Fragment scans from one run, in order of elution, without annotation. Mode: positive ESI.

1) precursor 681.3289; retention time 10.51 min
low (below 10%): 487.2157 534.2535
mid (10-30%): 547.2322 679.4651 459.2097 636.2914 460.2156 576.2833 229.0838 286.1075 489.2325 180.0698 207.1009 482.3034 550.7865
high (above 30% of base peak): 635.2827 575.2708 681.3267

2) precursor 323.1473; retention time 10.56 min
low (below 10%): 213.0544 230.1853 321.1625 229.0440 217.0560 176.9963 210.0674 172.0530
mid (10-30%): 241.0494 294.0718 297.1191 299.0947 255.0623 211.0714 243.1051 282.0864
high (above 30% of base peak): 323.1472 281.0795

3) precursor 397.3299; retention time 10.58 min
low (below 10%): 121.0669 229.0871 259.2043 379.2607 378.7607 109.0640 379.3303 395.1707 245.8526 247.1487 381.3143 381.7185 185.0565 117.0534 179.1059 245.0655 119.0830
high (above 30% of base peak): 397.3288

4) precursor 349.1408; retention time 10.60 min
low (below 10%): 186.0440 347.2513 233.9923 303.1543 237.1071
mid (10-30%): 123.0426 176.9712 246.0638 291.1942 136.0618 93.0718 219.0731 236.9851 200.9977 285.1162 289.2194 235.0919
high (above 30% of base peak): 349.1428

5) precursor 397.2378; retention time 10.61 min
low (below 10%): 213.0554 395.0471 269.1888 339.2787 311.2298 114.0892 293.1878 121.0626 189.1649 277.1487 125.0188 271.2026 335.1960 125.1402 151.1167 395.3362 229.0462
high (above 30% of base peak): 397.2411

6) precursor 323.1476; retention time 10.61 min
low (below 10%): 96.0908 109.0422 271.0961 200.0473 253.0833 254.7862 271.0080 287.6954
mid (10-30%): 297.1147 299.0898 255.0680 205.0566 213.0535 285.1111 261.8975 203.1766
high (above 30% of base peak): 323.1467 281.0829

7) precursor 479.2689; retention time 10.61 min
low (below 10%): 269.0770 154.0492 467.6653 359.2419 313.9439 176.0430 252.0766 206.8930 260.1303 213.0614 172.0527 222.9731 433.3510 441.1056 223.1287
mid (10-30%): 477.3769
high (above 30% of base peak): 251.0683 479.2700

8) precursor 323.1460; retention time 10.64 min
low (below 10%): 282.0826 290.1926 253.0448 227.0672 191.0706 290.6989 226.0609 271.0941 291.2058 127.0049 296.9054 97.9887 155.0352 95.0859 268.7917
mid (10-30%): 155.0847
high (above 30% of base peak): 323.1461 281.0779

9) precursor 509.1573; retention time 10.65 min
mid (10-30%): 291.9480 145.1068 179.1828 191.1762 507.4023 121.1029 252.0731 88.0774 466.3767 134.9960 460.1860 193.0816 471.3251
high (above 30% of base peak): 281.0754 251.0650 135.1201 320.7014 228.0693

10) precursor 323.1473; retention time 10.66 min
low (below 10%): 216.1354 123.0427 291.2054 171.1140
mid (10-30%): 239.0698 241.0497 299.2032 271.0901 282.0813 241.1644 321.1625 213.0917 294.0708 207.0334 311.1311
high (above 30% of base peak): 323.1450 290.1920 297.1113

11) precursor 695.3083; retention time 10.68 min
mid (10-30%): 441.3759 579.2596 607.2931 447.2169 551.2261 649.2492 635.2911 209.0414 593.2759 551.2632 607.2539 430.2021 501.1759 462.2421
high (above 30% of base peak): 695.3113 608.3075 609.3121 507.2328

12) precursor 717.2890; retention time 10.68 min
low (below 10%): 556.4955 281.0772 607.2897 715.4896 262.2570 612.2285 397.2442 628.2355 279.2338 181.0991 605.3141 398.3659 477.3366 628.8533
mid (10-30%): 629.2708 631.2910
high (above 30% of base peak): 717.2881 630.2844

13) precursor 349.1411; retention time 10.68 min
low (below 10%): 81.0075 274.9145 174.9599 208.0550 211.0739 245.0770 204.8763
mid (10-30%): 123.0426 175.0380 205.1067 246.0833 203.1182 130.0662
high (above 30% of base peak): 349.1428

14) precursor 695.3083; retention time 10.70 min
low (below 10%): 609.2981 677.2914 593.2819 479.2071 535.2682 589.2302 435.2215 562.2313 533.2656 606.2475 480.2116
mid (10-30%): 579.2634 635.2923 649.2576 607.3011 650.2695
high (above 30% of base peak): 695.3101 608.3010

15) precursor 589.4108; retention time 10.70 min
low (below 10%): 478.0969 587.3967 145.0259
mid (10-30%): 125.0570 361.2416 97.0630 586.4233 284.0893 350.1454 243.1753 149.0574 265.0709 117.0325
high (above 30% of base peak): 177.0551 589.4182 349.1367 178.0552 345.2394

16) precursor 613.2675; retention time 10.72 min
mid (10-30%): 553.2454 281.0794 131.0891 596.2578 337.1466 177.0602 611.3444 303.8562 353.3015 425.1956 79.0522 253.1089 367.2001 147.0647 600.4388 178.0519
high (above 30% of base peak): 613.2670 526.2596

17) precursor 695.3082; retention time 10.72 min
mid (10-30%): 507.2366 576.2787 439.2475 551.2401 608.2870 651.3030 547.2229 464.1483 291.1344 358.0847 370.1478 457.1789 243.0721 271.0840
high (above 30% of base peak): 695.3019 575.2734 649.3058 517.2227

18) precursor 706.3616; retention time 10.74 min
low (below 10%): 585.2155 632.3314 341.3764 659.2911 633.3375 123.1199 339.2539 452.7928 503.2194 504.2692
mid (10-30%): 531.2584 546.2795 503.2774 461.2185 532.2697
high (above 30% of base peak): 706.3574 647.3458 648.3565

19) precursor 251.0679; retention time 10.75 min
high (above 30% of base peak): 196.1076 166.9901 115.0780 233.1181 139.9927 179.0653

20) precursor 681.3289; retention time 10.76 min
mid (10-30%): 576.2598 573.2432 679.4620 262.8350 265.1407 108.0837 401.1891 439.1881 335.2061 529.2189 359.1650 241.0561 293.2983 220.0978 133.1047
high (above 30% of base peak): 635.2930 575.2670 636.2946

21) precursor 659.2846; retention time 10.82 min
low (below 10%): 641.2806 628.2566 657.2622 601.2784 498.2036 584.2741 443.2198 616.1531 583.2797 403.1795 537.2313 483.1805 403.2099 499.2138
mid (10-30%): 599.2604 600.2642 627.2605
high (above 30% of base peak): 659.2861

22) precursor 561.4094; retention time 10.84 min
low (below 10%): 260.9901 461.3550 83.0822 161.1366 559.1235 324.1518 269.1053 313.2704 376.7382 457.0164 521.3752 416.2149
mid (10-30%): 249.1051 305.1299 559.3566 191.1154 378.1259
high (above 30% of base peak): 561.4111

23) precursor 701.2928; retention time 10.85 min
mid (10-30%): 575.5046 556.2051 333.1739 209.0763 573.4902 699.4836 699.3209 439.3264 441.1234 111.1177 576.5191 213.0553 587.4329 412.0865 599.2712 680.4496 272.8518
high (above 30% of base peak): 701.2941

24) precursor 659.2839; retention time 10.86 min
low (below 10%): 111.0807 642.2861 227.1289 600.2563 384.2284 469.3621 209.0738 537.2307 639.4486 402.2124 440.1696 640.4545
mid (10-30%): 383.2123 599.2699 627.2632 157.0895 483.3689
high (above 30% of base peak): 659.2889

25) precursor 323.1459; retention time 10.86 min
mid (10-30%): 239.0710 213.0543 271.1054 297.1102 269.1219 197.0592 321.1617 165.1635 285.2695 247.0892 311.1524 309.1750 171.0430 166.0779
high (above 30% of base peak): 323.1468 281.0751 95.0867 299.0906

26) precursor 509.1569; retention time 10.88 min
low (below 10%): 283.1070 506.4238 467.2493 231.0490 95.0866
mid (10-30%): 251.0702 123.0419 252.0725 507.4096 299.0912 323.2395 265.0941 237.1069 282.0808 483.3823 266.0876
high (above 30% of base peak): 281.0768 507.3661

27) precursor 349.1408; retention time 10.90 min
low (below 10%): 79.0526 307.2537 316.0120 234.7880 95.0140 276.0433 258.1093 193.1966 137.1068 139.0423 210.8866 347.2294 131.0441 283.0267
mid (10-30%): 193.0861 347.1797 201.0113
high (above 30% of base peak): 349.1380

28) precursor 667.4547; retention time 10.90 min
low (below 10%): 409.2530 317.2104 665.4318 665.3297 411.1123 353.2323 81.0713 334.2009 389.2194 664.4833 389.2437 116.0695 412.1106 545.3867 335.2059
mid (10-30%): 333.2073
high (above 30% of base peak): 667.4520 665.4941

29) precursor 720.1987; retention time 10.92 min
low (below 10%): 688.1653 690.1626 689.1592 717.4918 679.3090 283.1226 717.5289 479.3486 662.1716 109.0984 282.2799 664.1896 123.0397
mid (10-30%): 597.4865 647.3539 598.4903 599.5003
high (above 30% of base peak): 720.1996

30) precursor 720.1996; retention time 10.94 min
low (below 10%): 587.1037 601.4441 717.4326
mid (10-30%): 599.5018 661.1912 647.3458 648.3666 597.4860 630.2012 598.4873 660.1686 455.1190 689.1808 663.1712 629.1973 450.1005
high (above 30% of base peak): 720.1988 688.1796

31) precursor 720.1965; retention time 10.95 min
low (below 10%): 599.4982 647.3456 630.2041 281.0849 455.1136 585.2120 516.1518 99.0809 587.1132 717.3369 680.2057 479.3405 463.3445
mid (10-30%): 688.1782 597.4862 660.1813 690.1725
high (above 30% of base peak): 720.1971

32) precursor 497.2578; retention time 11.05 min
mid (10-30%): 337.1501 495.3171 109.1008 229.0529 267.0958 121.1022 127.0381 227.0546 97.0303 265.0847 339.0249 495.2182 145.0515
high (above 30% of base peak): 335.1501 332.1538 336.1535 279.0884 335.2552

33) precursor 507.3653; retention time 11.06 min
low (below 10%): 299.0930 251.1250 265.0869 505.3833 259.1028 229.0855 209.0797 254.1415 139.0708 316.3015 239.2371 359.2693 281.1813 233.0817 134.0688
mid (10-30%): 281.0783 251.0687
high (above 30% of base peak): 507.3652

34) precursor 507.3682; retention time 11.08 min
low (below 10%): 229.0881 281.0828 251.0830 434.2080 133.0891 195.0990 265.0864 373.1871 334.1563 263.1348 461.0611 237.1068 314.2385 505.3170 175.1136 504.4272 505.2283
high (above 30% of base peak): 507.3682

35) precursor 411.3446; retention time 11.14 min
low (below 10%): 191.1748 305.1683 322.3181 163.1502 205.1988 213.0529 119.0912 162.9128 165.1904 110.0734 177.0908 322.1278 137.1314 183.0648 337.1980 173.1332
mid (10-30%): 409.2121
high (above 30% of base peak): 411.3438

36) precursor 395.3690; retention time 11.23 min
mid (10-30%): 133.1048 159.1135 393.2208 213.1635 267.1194 279.1580 145.1033 223.0967 265.1019 321.3190 209.0780 171.0153 97.0655 327.3147 166.0560 83.0844 160.1193
high (above 30% of base peak): 395.3722

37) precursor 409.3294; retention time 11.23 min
mid (10-30%): 135.1180 137.0556 123.0404 83.0097 237.1282 89.0589 149.1313 121.0141 235.1398 277.1772 189.0280 407.2443 226.0438 296.1558 379.0683
high (above 30% of base peak): 409.3300 407.1802 407.2076

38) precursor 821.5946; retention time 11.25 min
low (below 10%): 486.3595 483.3563 482.3654 818.5751 481.3657 819.5065 479.3451 213.0581 489.3274 139.0372 170.9824 360.3243 818.5018 345.2361 484.3495 107.0716
mid (10-30%): 485.3574
high (above 30% of base peak): 821.5952

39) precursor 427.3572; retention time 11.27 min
low (below 10%): 83.0858 90.9746 425.3528 322.1199 360.3398 177.1310 237.1114 349.2815 379.8386 397.2762 425.2835 109.1059 425.2137 121.1062 123.1216
mid (10-30%): 213.0558 123.0419
high (above 30% of base peak): 427.3606

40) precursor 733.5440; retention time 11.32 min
low (below 10%): 304.2677 306.2802 337.2734 472.3507 265.0974 393.1609 211.0644 125.0237 216.8042 253.1129 400.2575 731.4124 559.2135 731.6248 473.3271 479.2456 730.3954
high (above 30% of base peak): 733.5440

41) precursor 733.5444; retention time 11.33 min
low (below 10%): 306.2825 495.3058 337.2737 263.1267 731.4747 299.0853 433.1935 495.4089 631.4247 109.1002 117.0888 510.7863 196.1697 127.0770 257.1321 305.2653
mid (10-30%): 304.2645
high (above 30% of base peak): 733.5438

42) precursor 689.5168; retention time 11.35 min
low (below 10%): 260.2460 687.4778 198.0844 564.5057 547.4860 123.0421 562.4838 550.5134 672.5021 440.7768 367.2990 390.7307 126.0571 245.1276 686.3566 293.1346 345.1674
high (above 30% of base peak): 689.5172

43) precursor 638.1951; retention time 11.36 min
mid (10-30%): 533.2530 567.1713 454.1232 492.1015 506.1250 635.4465 535.1108 185.8843 537.1180 466.1793
high (above 30% of base peak): 638.1941 610.1924 564.1539 453.1151 455.1102 565.1558 611.2023 566.1526

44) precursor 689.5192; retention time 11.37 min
low (below 10%): 546.4999 687.5125 626.2141 349.1365 550.5251 686.3622 673.4921 243.0071 265.0933 329.1540 136.8407 298.9076 625.1915 376.1941 687.3398 259.2484 124.9376
high (above 30% of base peak): 689.5220

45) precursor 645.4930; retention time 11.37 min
low (below 10%): 519.4092 520.3973 643.4469 642.3934 643.4919 539.2379 245.1228 124.0530 335.1239 200.0882 502.9853 390.2057 400.2341 161.1337 369.1936 95.0876
high (above 30% of base peak): 645.4940 643.2928

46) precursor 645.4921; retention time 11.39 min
low (below 10%): 519.4081 335.1823 337.1775 237.1094 642.3394 643.4702 643.3668 238.1465 283.1236 391.2131 642.3909 211.1024 309.1336 261.1481 539.1234 80.9475
high (above 30% of base peak): 645.4935 643.2915

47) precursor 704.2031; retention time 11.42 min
low (below 10%): 574.4936
high (above 30% of base peak): 704.2036

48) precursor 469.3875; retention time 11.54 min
low (below 10%): 229.0878 121.1021 235.1297 95.0857 467.2558 467.3476 243.1026 453.1263 184.8878 165.0896 119.0763 123.0456 197.1206 416.2558 137.0966 142.0921 253.1440
high (above 30% of base peak): 469.3873

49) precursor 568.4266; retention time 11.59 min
mid (10-30%): 145.1019 121.0965 183.1166 229.0838 169.1036 338.2610 181.1076 197.1355 95.0838 107.0876 566.2992 277.2060 223.1461 225.1651 345.2415 566.2717
high (above 30% of base peak): 568.4268 565.3062

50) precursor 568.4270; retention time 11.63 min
mid (10-30%): 477.3708 237.1589 121.1021 117.0705 338.2584 137.0606 119.0847 235.1423 313.2727 565.5706 565.3625 345.2366 185.1372 379.2132 115.0564 174.1352
high (above 30% of base peak): 568.4339 476.3635

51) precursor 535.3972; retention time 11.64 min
low (below 10%): 281.0827 533.4178 223.1282 299.0857 533.4600 282.2802 159.1177 137.1360 229.0907 257.1915 217.1969 259.2013 450.3371 532.4127 301.1407
mid (10-30%): 121.0647 396.2900
high (above 30% of base peak): 535.3962

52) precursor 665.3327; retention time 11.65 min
low (below 10%): 473.2285
mid (10-30%): 549.2903 503.2475 560.2715 663.4822 485.2326 587.2651 486.2425 472.2217 561.2673 460.2231 620.2888 535.3936 458.2385 423.3423
high (above 30% of base peak): 665.3358 559.2692 619.2996

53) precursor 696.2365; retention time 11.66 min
mid (10-30%): 496.1531 493.1057 625.2025 573.4882 506.1227 521.1305 522.1411 507.1161 363.2190 497.1547 492.1031 520.1310
high (above 30% of base peak): 622.1992 494.1495 624.2043 623.2007 696.2349 495.1534

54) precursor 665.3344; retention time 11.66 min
low (below 10%): 521.2469 447.2083 504.2560 485.2331 488.2249 475.2094 663.4825
mid (10-30%): 549.2875 620.2872 473.2253 503.2408 461.1925 476.2215 587.2666
high (above 30% of base peak): 559.2709 665.3374 619.2976 560.2737

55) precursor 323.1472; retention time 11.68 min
low (below 10%): 83.0847 211.0735 285.1201 282.0817 235.2033 261.9026 169.1034 135.0447 240.0750 265.1186 224.1103 241.0555 271.0992 321.2373
mid (10-30%): 281.0794 321.1287 239.0668
high (above 30% of base peak): 323.1467

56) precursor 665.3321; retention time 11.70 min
mid (10-30%): 663.4704 411.1096 515.2593 345.2419 457.2287 662.5046 619.2783 429.2102 285.9983 407.2379 550.2874 588.2659 405.2831 205.9670 351.2141 394.1877
high (above 30% of base peak): 665.3387 559.2696

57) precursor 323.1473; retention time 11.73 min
low (below 10%): 153.0671 321.1114 261.8905 177.0901 179.0660 235.1320 237.0706 270.0842
mid (10-30%): 271.0961 282.0859 241.0531 210.0785 293.6872 182.0017 239.0642 213.0547
high (above 30% of base peak): 323.1465 281.0786

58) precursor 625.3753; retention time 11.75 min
low (below 10%): 623.3221 549.2865 622.3062 497.4214 80.9475 255.1207 562.3107 558.0191 432.2184 623.3888 462.2379 623.4929 421.2385 477.2351 503.2422 298.2762 124.0475
high (above 30% of base peak): 625.3756

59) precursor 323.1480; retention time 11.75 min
low (below 10%): 183.0791 255.0665 215.0665 239.0475 177.0877 261.8987 95.0510 110.1100 181.0856 217.0504 139.0380 159.1179 297.1103 321.2407
mid (10-30%): 239.0720 213.0581
high (above 30% of base peak): 323.1472 281.0772

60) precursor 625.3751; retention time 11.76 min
low (below 10%): 623.3201 622.3137 622.0368 335.2713 309.1434 163.1084 237.1082 597.3455 497.4271 412.6791 242.0844 227.1256 164.1145 317.1094 549.2620 133.1023 435.2590
high (above 30% of base peak): 625.3762

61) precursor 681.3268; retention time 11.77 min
low (below 10%): 441.1869 678.5212 227.1349
mid (10-30%): 553.5146 594.2791 488.2169 549.2885 504.2368 521.2783 550.2814 473.1944 565.2854 679.3625 421.2364
high (above 30% of base peak): 681.3277 593.2781 503.2392 552.4948

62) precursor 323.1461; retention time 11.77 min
low (below 10%): 183.0635 299.0919 219.1199 264.9370 294.0827 154.0817 267.9995 169.1035 271.1111 175.7855 282.1010 185.1036 181.0854
mid (10-30%): 261.8948 281.0836 243.8808 239.0680
high (above 30% of base peak): 323.1479

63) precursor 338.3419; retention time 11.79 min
low (below 10%): 88.0743 82.9454 107.0845 184.1676 255.2440 94.0828 165.1626 304.3181 235.1109
mid (10-30%): 97.1014 123.1181 321.3115 111.1175 128.1098 217.1248 237.1085 244.0602
high (above 30% of base peak): 338.3436

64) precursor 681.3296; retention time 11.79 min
low (below 10%): 298.2684 452.3642 451.3594 152.0858 518.4843 255.1908
mid (10-30%): 549.2893 593.2805 594.2874 262.2499 355.0646 504.2394 553.5045 449.1975 565.2735
high (above 30% of base peak): 681.3295 552.4991 503.2443

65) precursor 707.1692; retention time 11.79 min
low (below 10%): 223.0602 705.4905 349.1244 575.2963 373.1046 371.1063 392.1284 506.3226 705.3735 703.7063 329.1358 235.1314 508.3325 703.5141 359.0228 281.0498 371.9667
high (above 30% of base peak): 707.1722

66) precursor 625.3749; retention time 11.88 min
mid (10-30%): 495.1562 467.1247 480.1310 468.1223 482.1289 469.1205 479.1274 522.1527 623.3346 552.1857 598.2050 622.3283
high (above 30% of base peak): 625.3724 494.1549 623.2077 496.1529 466.1221 497.1553

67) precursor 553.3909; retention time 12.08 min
low (below 10%): 550.4548 280.9843 282.2768 324.1855 207.0390 163.0732 196.0676 298.3523 222.9714 551.5013 123.0411 183.1029 249.1130
mid (10-30%): 551.3803 551.2838
high (above 30% of base peak): 550.6264 553.3914 551.6320

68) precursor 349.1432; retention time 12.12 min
low (below 10%): 320.0538 95.0832 347.1564 310.0518 214.0615 301.1166 126.0646 265.1386 291.1930 343.9424 237.2205 251.1201 326.1549 329.0264 335.9449
mid (10-30%): 347.1808 105.0327
high (above 30% of base peak): 349.1441

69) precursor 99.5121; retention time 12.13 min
mid (10-30%): 79.9978 83.9913 98.0070
high (above 30% of base peak): 88.0039 97.0088

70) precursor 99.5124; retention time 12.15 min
low (below 10%): 90.5099 89.4979
mid (10-30%): 89.0016 99.5108
high (above 30% of base peak): 97.0108 88.0046

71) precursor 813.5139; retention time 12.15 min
low (below 10%): 535.2904 123.0468 195.1028 638.4635 573.4931 811.4072 755.7006 211.0078 637.4725 264.8703 303.2256 449.2531 363.2989 698.1481 507.1825 313.2798
mid (10-30%): 533.2763
high (above 30% of base peak): 813.5143

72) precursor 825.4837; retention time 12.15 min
low (below 10%): 821.6039 463.3694 823.5588 137.0980 367.1801 274.2216 209.0740 534.1865 432.1278 419.2315 699.5994 180.0797 443.3832 499.2885 116.0688
mid (10-30%): 822.6078 823.4620
high (above 30% of base peak): 825.4854

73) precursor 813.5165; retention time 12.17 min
low (below 10%): 638.4854 85.0988 190.8987 470.2805 199.0205 149.1256 336.2675 356.0541
mid (10-30%): 804.5651 686.5950 265.1548 312.1304 333.1323 295.1230 248.9155 461.9105 170.9650
high (above 30% of base peak): 813.5119

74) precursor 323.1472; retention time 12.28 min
low (below 10%): 271.0981 282.0831 321.1551 185.0633 165.0660 209.0927 235.1371 163.0721 283.0321 303.1556 254.0979 261.8921 172.0500
mid (10-30%): 281.0794 241.0498 299.0863 239.0685
high (above 30% of base peak): 323.1466

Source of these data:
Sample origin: Citrus sinensis
Acquired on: maXis 4G
Preparation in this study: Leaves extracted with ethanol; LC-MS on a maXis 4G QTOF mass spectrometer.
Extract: ethanol
Material: leaf
Method: maXis 4G LC-MS
Project: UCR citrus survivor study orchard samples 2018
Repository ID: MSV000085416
